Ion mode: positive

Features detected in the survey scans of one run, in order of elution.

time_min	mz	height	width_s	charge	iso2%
4.42	340.060	2.1e1	4	-	-
4.43	819.211	7.3e1	3	1	-
4.43	373.247	3.0e1	2	-	-
4.43	177.056	1.6e1	5	-	-
4.44	219.106	6.6e1	3	-	-
4.47	155.042	2.1e1	4	-	-
4.47	804.112	1.6e1	5	3	-
4.47	197.122	2.0e1	2	-	-
4.48	736.749	6.3e1	4	3	-
4.50	484.246	2.9e1	2	-	-
4.51	514.913	3.1e1	3	3	-
4.51	802.244	2.9e1	3	-	-
4.51	536.235	2.6e1	4	-	-
4.52	597.185	4.3e1	6	-	-
4.53	777.102	3.3e1	4	-	-
4.53	111.988	1.6e1	14	-	-
4.54	332.223	5.8e1	3	-	-
4.54	186.963	4.1e1	25	-	-
4.54	580.176	2.7e1	6	-	-
4.56	147.050	2.1e1	5	-	-
4.56	455.093	1.9e1	3	-	-
4.56	169.981	1.6e1	10	-	-
4.58	480.237	3.8e1	3	-	-
4.58	789.217	4.6e1	3	-	-
4.58	772.043	2.4e1	3	-	-
4.58	610.195	1.8e1	4	-	-
4.59	158.009	2.2e1	4	-	-
4.62	378.107	2.9e1	2	-	-
4.63	163.138	5.1e1	2	-	-
4.63	565.159	4.1e1	5	-	-
4.63	356.239	3.3e1	4	-	-
4.65	505.208	5.4e1	4	-	-
4.65	611.177	4.1e1	6	-	-
4.65	137.062	3.7e1	3	-	-
4.65	607.170	3.5e1	4	-	-
4.65	359.142	3.4e1	5	-	-
4.65	316.066	2.4e1	3	-	-
4.66	193.091	2.2e1	3	-	-
4.66	544.110	2.2e1	3	-	-
4.67	594.168	5.2e1	4	-	-
4.68	609.191	6.9e1	4	-	-
4.68	111.984	1.8e1	11	-	-
4.68	667.203	2.9e1	2	-	-
4.69	360.162	3.1e1	3	-	-
4.69	546.132	2.1e1	4	-	-
4.70	263.099	3.8e1	3	-	-
4.70	621.140	1.6e1	3	-	-
4.71	130.971	6.6e1	28	-	-
4.72	754.276	4.0e1	4	-	-
4.72	316.053	2.1e1	5	-	-
4.72	371.153	1.6e1	4	-	-
4.73	112.022	1.6e1	3	-	-
4.74	831.242	3.8e1	4	1	-
4.74	158.008	2.8e1	5	-	-
4.74	736.415	2.1e1	4	-	-
4.76	596.175	5.1e1	7	-	-
4.76	625.194	3.0e1	4	-	-
4.76	369.089	2.6e1	3	-	-
4.77	337.064	3.6e1	5	-	-
4.79	113.968	5.7e1	27	-	-
4.79	325.110	1.5e1	3	-	-
4.79	111.989	1.9e1	4	-	-
4.82	625.183	2.3e1	4	-	-
4.83	169.984	1.7e1	5	-	-
4.84	855.155	5.9e1	3	-	-
4.85	147.050	6.5e1	4	-	-
4.85	177.060	6.3e1	6	1	-
4.85	854.147	4.1e1	4	-	-
4.85	839.187	2.0e1	2	-	-
4.85	165.060	1.9e1	4	-	-
4.85	195.073	1.9e1	7	-	-
4.85	1571.458	4.3e1	3	-	-
4.85	763.195	3.5e1	3	-	-
4.85	398.062	2.2e1	5	-	-
4.85	764.212	2.1e1	4	-	-
4.86	648.085	3.5e1	3	-	-
4.86	1293.377	3.4e1	3	-	-
4.86	812.676	2.1e1	5	-	-
4.87	1263.355	7.2e1	2	-	-
4.87	1565.360	6.2e1	3	1	-
4.87	785.198	3.4e1	3	-	-
4.87	784.185	1.8e1	4	-	-
4.88	797.681	5.3e1	4	2	-
4.88	782.668	3.9e1	4	-	-
4.88	414.064	2.5e1	5	-	-
4.88	479.116	1.8e1	4	-	-
4.88	914.138	1.6e1	3	-	-
4.89	793.206	5.9e1	4	-	-
4.89	797.669	5.6e1	4	2	-
4.89	1596.366	4.6e1	3	-	-
4.89	649.090	3.4e1	5	-	-
4.89	829.150	2.2e1	2	-	-
4.89	828.164	2.0e1	4	-	-
4.90	1594.372	5.6e1	4	-	-
4.90	625.182	4.7e1	4	-	-
4.92	641.194	2.5e1	4	-	-
4.92	467.241	1.8e1	4	-	-
4.93	851.277	4.8e1	3	-	-
4.94	175.153	6.2e1	4	-	-
4.94	321.070	5.4e1	4	-	-
